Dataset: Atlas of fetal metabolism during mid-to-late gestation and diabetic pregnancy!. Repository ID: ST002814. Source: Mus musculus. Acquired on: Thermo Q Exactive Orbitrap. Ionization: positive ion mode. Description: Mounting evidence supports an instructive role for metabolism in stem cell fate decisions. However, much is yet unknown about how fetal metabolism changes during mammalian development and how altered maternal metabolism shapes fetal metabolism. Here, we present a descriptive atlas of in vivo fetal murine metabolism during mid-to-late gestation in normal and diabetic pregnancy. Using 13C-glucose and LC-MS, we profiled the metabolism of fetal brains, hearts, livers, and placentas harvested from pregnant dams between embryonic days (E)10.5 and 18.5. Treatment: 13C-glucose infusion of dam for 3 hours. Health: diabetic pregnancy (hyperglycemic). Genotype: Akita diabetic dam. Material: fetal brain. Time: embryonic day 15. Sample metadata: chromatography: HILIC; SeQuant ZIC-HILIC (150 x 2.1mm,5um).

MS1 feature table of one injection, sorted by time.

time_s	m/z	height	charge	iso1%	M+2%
442	789.127	2.0e5	-	-	-
442	263.260	1.7e5	-	-	-
442	90.046	1.0e5	-	-	-
442	88.076	8.1e4	-	-	-
448	129.066	2.2e5	-	-	-
448	152.093	2.1e5	-	-	-
448	101.071	1.8e5	-	-	-
451	158.154	1.6e5	-	-	-
451	413.088	1.2e5	-	-	-
455	295.152	2.0e5	-	-	-
455	433.104	1.7e5	-	-	-
455	147.100	1.2e5	-	-	-
455	91.286	1.1e5	-	-	-
457	147.124	2.4e5	-	-	-
457	358.163	1.5e5	-	-	-
457	330.072	1.4e5	-	-	-
457	273.074	1.1e5	-	-	-
457	349.117	1.0e5	-	-	-
460	160.108	1.4e5	-	-	-
460	267.126	7.5e4	-	-	-
463	266.123	1.9e5	-	-	-
463	104.075	1.9e5	-	-	-
463	293.091	1.7e5	-	-	-
463	361.181	1.1e5	-	-	-
463	270.063	9.7e4	-	-	-
466	104.060	2.4e5	-	-	-
466	104.067	2.3e5	-	-	-
466	309.086	2.0e5	-	-	-
466	435.127	1.3e5	-	-	-
466	437.133	1.1e5	-	-	-
466	104.056	1.0e5	-	-	-
466	192.077	9.4e4	-	-	-
466	391.137	8.9e4	-	-	-
466	105.086	8.2e4	-	-	-
466	105.045	8.0e4	-	-	-
466	318.168	7.5e4	-	-	-
466	441.146	5.2e4	-	-	-
469	148.108	1.8e5	-	-	-
469	477.159	1.4e5	-	-	-
469	198.052	1.2e5	-	-	-
469	367.057	1.1e5	-	-	-
469	89.070	1.0e5	-	-	-
469	149.112	7.8e4	-	-	-
469	128.070	5.5e4	-	-	-
472	148.040	1.9e5	-	-	-
472	104.074	1.8e5	-	-	-
472	149.057	1.2e5	-	-	-
472	297.147	8.5e4	-	-	-
472	149.043	8.0e4	-	-	-
472	98.982	6.4e4	-	-	-
472	513.138	5.8e4	-	-	-
475	148.012	2.1e5	-	-	-
475	104.098	2.0e5	-	-	-
475	287.136	1.6e5	-	-	-
475	339.107	1.3e5	-	-	-
475	86.096	1.3e5	-	-	-
475	80.973	1.2e5	-	-	-
475	156.042	1.1e5	-	-	-
475	104.062	1.1e5	-	-	-
475	150.018	9.0e4	-	-	-
475	249.108	8.7e4	-	-	-
475	91.784	7.9e4	-	-	-
475	104.106	6.9e4	-	-	-
475	474.149	6.5e4	-	-	-
478	339.142	2.1e5	-	-	-
478	366.955	2.0e5	-	-	-
478	367.061	1.8e5	-	-	-
478	203.114	1.6e5	-	-	-
478	103.059	8.4e4	-	-	-
478	353.107	7.1e4	-	-	-
478	86.052	6.7e4	-	-	-
481	389.120	2.3e5	-	-	-
481	336.139	1.5e5	-	-	-
481	184.124	1.5e5	-	-	-
481	185.143	1.4e5	-	-	-
481	71.073	9.4e4	-	-	-
481	184.022	8.5e4	-	-	-
481	331.068	7.1e4	-	-	-
481	172.133	6.0e4	-	-	-
484	222.029	1.6e5	-	-	-
484	175.108	1.0e5	-	-	-
484	582.209	1.0e5	-	-	-
484	191.164	6.7e4	-	-	-
484	176.117	6.1e4	-	-	-
487	137.055	2.4e5	-	-	-
487	144.065	1.8e5	-	-	-
487	246.079	1.5e5	-	-	-
487	428.178	1.5e5	-	-	-
487	88.040	1.3e5	-	-	-
487	263.049	9.2e4	-	-	-
487	177.100	8.5e4	-	-	-
487	164.091	7.2e4	-	-	-
487	359.120	7.2e4	-	-	-
487	113.071	4.7e4	-	-	-
487	359.147	4.0e4	-	-	-
490	198.037	2.3e5	-	-	-
490	198.084	1.1e5	-	-	-
490	116.034	1.1e5	-	-	-
490	301.126	7.5e4	-	-	-
490	330.072	7.4e4	-	-	-
490	402.154	6.1e4	-	-	-
490	271.103	5.6e4	-	-	-
490	384.114	5.4e4	-	-	-
490	387.190	4.5e4	-	-	-
490	250.093	4.0e4	-	-	-
490	328.124	2.7e4	-	-	-
494	378.069	1.3e5	-	-	-
494	302.063	1.2e5	-	-	-
494	279.118	9.6e4	-	-	-
494	275.052	8.5e4	-	-	-
494	298.096	4.7e4	-	-	-
494	238.092	4.6e4	-	-	-
494	284.052	3.2e4	-	-	-
494	381.078	3.0e4	-	-	-
497	282.118	1.7e5	-	-	-
497	356.086	1.3e5	-	-	-
497	190.047	1.3e5	-	-	-
497	195.003	1.0e5	-	-	-
497	511.095	9.5e4	-	-	-
497	164.055	5.6e4	-	-	-
497	208.027	5.4e4	-	-	-
497	270.100	5.1e4	-	-	-
497	187.019	4.7e4	-	-	-
497	156.055	4.5e4	-	-	-
497	560.077	3.5e4	-	-	-
497	308.064	3.3e4	-	-	-
497	306.075	3.2e4	-	-	-
497	111.055	3.1e4	-	-	-
497	169.122	2.8e4	-	-	-
497	129.066	2.5e4	-	-	-
497	283.282	2.2e4	-	-	-
497	358.092	2.2e4	-	-	-
500	431.072	1.2e5	-	-	-
500	310.112	1.0e5	1	33	-
500	349.117	6.2e4	-	-	-
500	245.563	5.9e4	-	-	-
500	112.051	5.9e4	-	-	-
500	359.096	5.2e4	-	-	-
500	193.058	3.8e4	-	-	-
500	312.119	3.8e4	-	-	-
500	210.060	2.6e4	-	-	-
500	316.133	2.3e4	-	-	-
500	247.092	2.0e4	-	-	-
500	143.039	2.0e4	-	-	-
503	190.107	1.9e5	-	-	-
503	276.118	1.6e5	1	31	-
503	263.054	1.0e5	-	-	-
503	205.081	9.4e4	-	-	-
503	360.149	8.8e4	-	-	-
503	340.027	8.2e4	-	-	-
503	384.056	5.7e4	-	-	-
503	119.090	5.5e4	-	-	-
503	322.037	4.5e4	-	-	-
503	154.044	3.6e4	-	-	-
503	212.114	3.4e4	-	-	-
503	313.123	2.3e4	-	-	-
503	311.090	1.5e4	-	-	-
506	234.024	1.8e5	-	-	-
506	819.123	1.5e5	-	-	-
506	172.072	1.0e5	-	-	-
506	213.040	1.0e5	-	-	-
506	290.020	9.7e4	-	-	-
506	264.047	9.0e4	-	-	-
506	260.052	8.3e4	-	-	-
506	630.070	7.7e4	1	33	-
506	342.069	7.1e4	-	-	-
506	216.014	6.7e4	-	-	-
506	445.060	6.6e4	-	-	-
506	264.054	4.3e4	-	-	-
506	519.126	4.3e4	-	-	-
506	470.143	3.7e4	-	-	-
506	195.016	3.4e4	-	-	-
506	442.184	3.1e4	-	-	-
506	168.069	3.0e4	-	-	-
506	508.108	2.7e4	-	-	-
506	332.156	2.4e4	-	-	-
506	143.081	2.0e4	-	-	-
506	244.190	1.4e4	-	-	-
509	639.071	1.6e5	-	-	-
509	611.098	1.5e5	1	41	39
509	615.153	1.0e5	1	29	-
509	614.108	8.2e4	1	26	-
509	450.018	7.3e4	-	-	-
509	212.073	5.0e4	-	-	-
509	255.064	4.6e4	-	-	-
509	315.106	4.0e4	-	-	-
509	422.035	3.8e4	-	-	-
509	248.076	3.7e4	-	-	-
509	138.055	3.1e4	-	-	-
509	630.130	2.6e4	-	-	-
509	262.068	1.9e4	-	-	-
509	405.008	1.9e4	-	-	-
509	319.124	1.8e4	-	-	-
512	180.086	9.2e4	-	-	-
512	148.034	7.0e4	-	-	-
512	491.031	5.9e4	-	-	-
512	639.123	5.7e4	-	-	-
512	375.043	4.6e4	-	-	-
512	519.178	4.2e4	-	-	-
512	212.138	4.0e4	-	-	-
512	432.049	3.9e4	-	-	-
512	347.166	2.8e4	-	-	-
512	506.013	2.7e4	-	-	-
512	591.036	2.6e4	-	-	-
512	318.129	2.5e4	-	-	-
512	168.065	2.2e4	-	-	-
512	295.095	2.1e4	-	-	-
512	168.029	2.0e4	-	-	-
512	207.124	1.8e4	-	-	-
512	171.100	1.4e4	-	-	-
512	115.070	1.3e4	-	-	-
516	146.027	2.0e5	1	14	-
516	749.106	1.3e5	1	21	16
516	494.080	1.2e5	-	-	-
516	262.103	9.6e4	1	19	-
516	890.125	5.8e4	-	-	-
516	433.052	4.0e4	-	-	-
516	214.014	3.7e4	-	-	-
516	257.042	3.2e4	-	-	-
516	382.134	2.8e4	-	-	-
516	237.196	2.8e4	-	-	-
516	192.103	1.9e4	-	-	-
516	272.087	1.6e4	-	-	-
516	280.162	1.4e4	-	-	-
519	241.048	2.2e5	-	-	-
519	142.044	1.6e5	-	-	-
519	710.073	1.5e5	1	23	-
519	142.020	1.4e5	-	-	-
519	142.007	9.7e4	-	-	-
519	235.092	7.8e4	-	-	-
519	157.074	7.0e4	-	-	-
519	635.099	6.4e4	-	-	-
519	851.092	6.2e4	-	-	-
519	230.140	5.8e4	-	-	-
519	142.018	5.3e4	-	-	-
519	156.097	5.2e4	-	-	-
519	323.180	5.0e4	-	-	-
519	156.083	4.8e4	-	-	-
519	184.091	4.4e4	-	-	-
519	156.129	3.8e4	-	-	-
519	142.016	3.4e4	-	-	-
519	561.196	2.9e4	1	55	-
519	142.036	2.9e4	-	-	-
519	382.067	2.9e4	-	-	-
519	212.069	2.3e4	-	-	-
519	245.089	2.1e4	-	-	-
519	329.201	2.0e4	-	-	-
519	262.150	1.2e4	-	-	-
522	212.013	1.6e5	-	-	-
522	220.003	1.5e5	-	-	-
522	188.176	8.0e4	-	-	-
522	319.160	7.9e4	-	-	-
522	143.023	7.7e4	-	-	-
522	311.171	3.5e4	-	-	-
522	449.109	2.7e4	-	-	-
522	422.224	2.6e4	-	-	-
522	175.082	2.3e4	-	-	-
522	262.026	2.1e4	-	-	-
522	205.022	1.9e4	-	-	-
522	523.086	1.7e4	-	-	-
522	335.103	1.6e4	-	-	-
522	789.589	1.5e4	-	-	-
522	284.042	1.5e4	-	-	-
525	706.102	2.1e5	-	-	-
525	309.165	1.9e5	-	-	-
525	142.070	1.7e5	-	-	-
525	142.021	1.6e5	-	-	-
525	142.022	1.3e5	-	-	-
525	446.045	1.2e5	-	-	-
525	142.009	1.2e5	-	-	-
525	142.046	1.1e5	-	-	-
525	343.011	9.8e4	-	-	-
525	466.020	7.8e4	-	-	-
525	587.065	6.6e4	-	-	-
525	250.050	5.7e4	-	-	-
525	142.034	5.1e4	-	-	-
525	156.127	5.0e4	-	-	-
525	156.070	5.0e4	-	-	-
525	304.161	4.8e4	-	-	-
525	205.035	4.7e4	-	-	-
525	494.132	4.3e4	-	-	-
525	607.039	4.3e4	-	-	-
525	156.057	3.9e4	-	-	-
525	146.165	3.7e4	-	-	-
525	261.120	3.2e4	-	-	-
525	271.104	2.5e4	-	-	-
525	431.090	2.5e4	-	-	-
525	385.058	2.2e4	-	-	-
525	246.048	1.8e4	-	-	-
525	116.107	1.4e4	-	-	-
525	185.990	1.4e4	-	-	-
525	335.063	1.3e4	-	-	-
528	223.074	2.3e5	1	7	-
528	276.155	2.2e5	1	10	-
528	305.027	2.0e5	-	-	-
528	221.076	6.3e4	-	-	-
528	349.054	4.3e4	-	-	-
528	327.008	3.4e4	-	-	-
528	232.140	3.2e4	-	-	-
528	179.982	3.1e4	-	-	-
528	217.082	2.2e4	-	-	-
528	277.095	1.7e4	-	-	-
528	312.131	1.6e4	-	-	-
528	142.038	1.5e4	-	-	-
528	120.966	1.4e4	-	-	-
528	118.069	1.2e4	-	-	-
528	117.074	1.2e4	-	-	-
531	79.022	1.8e5	-	-	-
531	212.175	1.3e5	-	-	-
531	663.060	7.2e4	-	-	-
531	247.140	6.1e4	-	-	-
531	305.108	2.6e4	-	-	-
531	171.088	1.9e4	-	-	-
531	262.139	1.8e4	-	-	-
531	209.059	1.6e4	-	-	-
534	335.073	1.1e5	1	15	-
534	422.978	5.0e4	-	-	-
534	476.092	2.8e4	-	-	-
534	380.157	2.4e4	-	-	-
534	465.077	2.1e4	-	-	-
534	136.097	1.7e4	-	-	-
538	88.113	6.9e4	-	-	-
538	233.113	6.7e4	-	-	-
538	248.087	5.8e4	-	-	-
538	618.072	5.5e4	-	-	-
538	543.074	5.4e4	-	-	-
538	186.160	5.3e4	-	-	-
538	304.079	5.0e4	-	-	-
538	132.102	3.8e4	-	-	-
538	261.985	3.1e4	-	-	-
538	706.225	3.0e4	-	-	-
538	522.202	1.9e4	-	-	-
538	164.055	1.3e4	-	-	-
541	324.058	2.0e5	1	9	-
541	402.055	1.8e5	1	33	22
541	212.178	1.8e5	-	-	-
541	310.086	1.5e5	-	-	-
541	389.131	1.4e5	-	-	-
541	212.105	1.4e5	-	-	-
541	205.082	1.2e5	-	-	-
541	588.086	1.0e5	-	-	-
541	133.061	6.6e4	-	-	-
541	184.103	6.4e4	-	-	-
541	299.969	5.6e4	-	-	-
541	617.822	4.4e4	-	-	-
541	379.935	4.4e4	-	-	-
541	195.088	4.2e4	-	-	-
541	207.005	3.8e4	-	-	-
541	459.901	3.4e4	-	-	-
541	212.032	2.9e4	-	-	-
541	196.080	2.8e4	-	-	-
541	284.133	2.7e4	-	-	-
541	152.074	2.5e4	-	-	-
541	308.105	2.1e4	-	-	-
541	329.156	1.9e4	-	-	-
541	112.039	1.8e4	-	-	-
541	89.071	1.8e4	-	-	-
541	306.093	1.7e4	-	-	-
541	110.032	1.6e4	-	-	-
541	198.112	1.6e4	-	-	-
541	238.092	1.5e4	-	-	-
541	168.123	1.4e4	-	-	-
541	104.099	1.4e4	-	-	-
544	215.094	8.5e4	-	-	-
544	617.948	5.9e4	-	-	-
544	212.108	5.3e4	-	-	-
544	618.198	5.3e4	-	-	-
544	405.065	4.7e4	1	39	-
544	408.075	4.4e4	-	-	-
544	333.086	4.2e4	-	-	-
544	386.146	4.1e4	-	-	-
544	545.044	3.7e4	-	-	-
544	181.070	3.7e4	-	-	-
544	146.980	3.5e4	-	-	-
544	109.029	3.5e4	-	-	-
544	562.154	3.4e4	-	-	-
544	212.078	3.3e4	-	-	-
544	285.120	3.2e4	-	-	-
544	74.061	3.1e4	-	-	-
544	469.049	3.0e4	-	-	-
544	112.051	3.0e4	-	-	-
544	122.081	2.9e4	-	-	-
544	304.059	2.5e4	-	-	-
544	179.048	2.3e4	-	-	-
544	111.035	2.3e4	-	-	-
544	432.237	2.1e4	-	-	-
544	308.033	2.0e4	-	-	-
544	166.086	1.9e4	-	-	-
544	260.044	1.7e4	-	-	-
544	618.573	1.4e4	-	-	-
547	198.076	9.5e4	-	-	-
547	246.036	7.2e4	-	-	-
547	280.070	6.7e4	-	-	-
547	285.025	5.6e4	-	-	-
547	249.046	5.6e4	-	-	-
547	203.085	5.5e4	-	-	-
547	279.686	4.0e4	-	-	-
547	247.040	3.6e4	-	-	-
547	256.927	3.6e4	-	-	-
547	152.070	3.2e4	-	-	-
